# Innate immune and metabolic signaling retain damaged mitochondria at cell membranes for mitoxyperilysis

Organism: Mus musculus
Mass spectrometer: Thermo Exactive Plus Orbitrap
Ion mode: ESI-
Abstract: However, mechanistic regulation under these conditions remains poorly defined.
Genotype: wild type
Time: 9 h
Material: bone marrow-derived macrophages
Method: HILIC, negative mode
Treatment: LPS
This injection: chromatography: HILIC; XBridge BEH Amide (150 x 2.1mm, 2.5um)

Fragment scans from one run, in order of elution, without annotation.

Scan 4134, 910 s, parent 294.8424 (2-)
96.9222 | 25; 94.9251 | 100; 92.9280 | 25

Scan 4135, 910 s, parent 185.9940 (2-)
128.0355 | 100

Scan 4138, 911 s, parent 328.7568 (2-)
210.8426 | 4; 154.8810 | 7; 152.8839 | 24; 150.8868 | 7; 96.9221 | 13; 94.9251 | 100; 92.9280 | 75

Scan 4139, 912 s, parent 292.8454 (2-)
152.8838 | 7; 94.9251 | 96; 92.9280 | 100

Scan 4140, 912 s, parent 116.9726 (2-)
116.9725 | 15; 73.0292 | 9; 59.0133 | 100

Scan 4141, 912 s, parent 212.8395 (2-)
96.9221 | 26; 94.9251 | 100; 92.9280 | 25

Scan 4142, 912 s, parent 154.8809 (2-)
96.9222 | 51; 94.9251 | 100

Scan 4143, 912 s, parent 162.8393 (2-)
162.8393 | 100; 94.9251 | 3

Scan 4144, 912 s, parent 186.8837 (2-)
186.8838 | 19; 142.8939 | 100; 129.0388 | 27; 127.8701 | 19

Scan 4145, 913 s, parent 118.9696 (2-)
118.9697 | 14; 91.6325 | 8; 59.0133 | 100

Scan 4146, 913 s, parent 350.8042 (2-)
210.8425 | 7; 152.8839 | 24; 150.8868 | 16; 94.9251 | 65; 92.9280 | 100

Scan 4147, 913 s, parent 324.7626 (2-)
150.8868 | 19; 92.9280 | 100

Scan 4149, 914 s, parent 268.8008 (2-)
152.8839 | 8; 150.8868 | 5; 94.9251 | 69; 92.9280 | 100

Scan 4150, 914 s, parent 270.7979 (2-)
154.8809 | 5; 152.8839 | 8; 96.9221 | 16; 94.9251 | 100; 92.9280 | 50

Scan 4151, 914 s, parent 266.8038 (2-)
150.8868 | 8; 92.9280 | 100

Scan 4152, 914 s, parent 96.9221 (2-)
96.9221 | 100

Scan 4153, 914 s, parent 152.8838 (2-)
94.9251 | 100; 92.9280 | 49

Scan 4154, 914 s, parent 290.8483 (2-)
150.8868 | 5; 92.9280 | 100

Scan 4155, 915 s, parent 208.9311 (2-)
164.9413 | 10; 92.9280 | 100; 59.0133 | 12

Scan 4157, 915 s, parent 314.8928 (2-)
116.9726 | 5; 92.9280 | 100

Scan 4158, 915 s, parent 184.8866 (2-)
184.8867 | 17; 140.8969 | 100; 125.8733 | 24; 102.9569 | 9; 59.0133 | 6

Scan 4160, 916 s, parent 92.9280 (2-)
92.9280 | 100

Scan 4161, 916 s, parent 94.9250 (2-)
94.9251 | 100; 91.6336 | 1

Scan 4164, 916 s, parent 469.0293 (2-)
141.0171 | 100; 59.0133 | 40

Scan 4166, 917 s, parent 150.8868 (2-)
92.9280 | 100

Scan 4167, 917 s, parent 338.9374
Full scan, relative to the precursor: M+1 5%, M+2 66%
116.9726 | 28; 92.9280 | 100

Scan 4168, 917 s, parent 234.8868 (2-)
94.9251 | 100; 92.9280 | 51; 59.0133 | 10

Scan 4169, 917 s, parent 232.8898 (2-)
188.9858 | 4; 92.9280 | 100; 59.0133 | 78

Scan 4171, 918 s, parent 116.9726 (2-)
116.9726 | 15; 73.0291 | 10; 59.0133 | 100

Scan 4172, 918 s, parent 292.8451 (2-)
250.9687 | 9; 179.5376 | 6; 166.9382 | 24; 128.0352 | 9; 115.2196 | 7; 94.9250 | 100; 92.9280 | 81; 91.6342 | 15; 91.6313 | 11; 59.0133 | 23

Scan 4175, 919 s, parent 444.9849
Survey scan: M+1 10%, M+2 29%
141.0171 | 14; 116.9726 | 100; 59.0133 | 7

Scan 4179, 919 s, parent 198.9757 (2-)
116.9726 | 100; 59.0133 | 5

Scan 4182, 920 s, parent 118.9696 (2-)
118.9697 | 12; 59.0133 | 100

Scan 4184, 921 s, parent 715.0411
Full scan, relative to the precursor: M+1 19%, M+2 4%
223.0202 | 6; 141.0171 | 100; 59.0133 | 14

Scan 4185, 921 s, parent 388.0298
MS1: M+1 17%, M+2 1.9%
142.0203 | 67; 141.0170 | 100; 60.0166 | 19; 59.0133 | 82

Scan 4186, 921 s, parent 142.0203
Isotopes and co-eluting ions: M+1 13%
60.0167 | 96; 59.0133 | 100

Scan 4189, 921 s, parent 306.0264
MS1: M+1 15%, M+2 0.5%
142.0204 | 40; 141.0171 | 41; 60.0167 | 32; 59.0133 | 100

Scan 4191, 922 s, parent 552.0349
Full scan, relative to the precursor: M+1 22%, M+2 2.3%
142.0204 | 39; 141.0171 | 100; 60.0166 | 4; 59.0133 | 28

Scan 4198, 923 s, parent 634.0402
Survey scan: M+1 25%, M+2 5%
142.0204 | 32; 141.0171 | 100; 59.0133 | 22

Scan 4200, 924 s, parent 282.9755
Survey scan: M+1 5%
201.1247 | 21; 118.9696 | 100; 59.0133 | 13

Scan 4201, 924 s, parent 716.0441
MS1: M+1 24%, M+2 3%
223.0202 | 5; 142.0204 | 28; 141.0171 | 100; 59.0133 | 17

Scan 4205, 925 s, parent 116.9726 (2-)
116.9726 | 17; 91.6331 | 10; 73.0292 | 14; 59.0133 | 100

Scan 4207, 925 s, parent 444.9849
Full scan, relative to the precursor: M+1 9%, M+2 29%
141.0171 | 14; 116.9726 | 100; 59.0133 | 6

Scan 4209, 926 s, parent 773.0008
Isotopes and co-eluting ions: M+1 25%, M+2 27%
198.9758 | 7; 141.0171 | 32; 116.9726 | 100; 59.0133 | 5

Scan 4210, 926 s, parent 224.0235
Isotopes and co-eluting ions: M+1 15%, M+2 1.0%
142.0204 | 24; 141.0171 | 13; 125.9001 | 4; 60.0167 | 48; 59.0133 | 100

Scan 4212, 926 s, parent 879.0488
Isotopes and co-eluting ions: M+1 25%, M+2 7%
223.0202 | 12; 141.0171 | 100

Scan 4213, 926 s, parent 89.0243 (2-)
89.0243 | 100; 87.0087 | 1; 71.0135 | 6; 59.0133 | 20

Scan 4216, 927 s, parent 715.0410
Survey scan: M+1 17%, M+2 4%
223.0202 | 6; 141.0171 | 100; 59.0133 | 14

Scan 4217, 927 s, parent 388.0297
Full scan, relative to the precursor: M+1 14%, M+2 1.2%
142.0204 | 62; 141.0171 | 100; 60.0167 | 19; 59.0133 | 77

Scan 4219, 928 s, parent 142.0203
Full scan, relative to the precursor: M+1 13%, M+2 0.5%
60.0167 | 99; 59.0133 | 100

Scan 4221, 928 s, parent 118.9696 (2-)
118.9696 | 14; 76.9697 | 11; 59.0133 | 100

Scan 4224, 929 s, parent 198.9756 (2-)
117.0752 | 29; 116.9726 | 100; 116.0718 | 11; 59.0133 | 6

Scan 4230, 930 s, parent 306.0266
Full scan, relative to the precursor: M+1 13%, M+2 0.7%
142.0204 | 34; 141.0171 | 40; 60.0167 | 32; 59.0133 | 100

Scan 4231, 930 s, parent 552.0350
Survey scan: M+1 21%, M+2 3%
142.0204 | 40; 141.0171 | 100; 60.0166 | 5; 59.0133 | 28

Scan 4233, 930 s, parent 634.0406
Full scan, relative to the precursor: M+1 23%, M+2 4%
142.0204 | 32; 141.0171 | 100; 59.0133 | 22

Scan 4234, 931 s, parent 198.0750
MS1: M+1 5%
116.0718 | 100

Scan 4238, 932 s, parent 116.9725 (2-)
116.9726 | 12; 91.6321 | 5; 73.0291 | 17; 59.0133 | 100

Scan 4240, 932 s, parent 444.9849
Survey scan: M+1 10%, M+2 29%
141.0171 | 14; 116.9726 | 100; 116.0718 | 4; 59.0133 | 8

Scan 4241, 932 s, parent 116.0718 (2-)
116.0718 | 100

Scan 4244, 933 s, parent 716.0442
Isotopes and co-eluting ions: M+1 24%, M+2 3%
223.0202 | 5; 142.0204 | 28; 141.0171 | 100; 59.0133 | 16
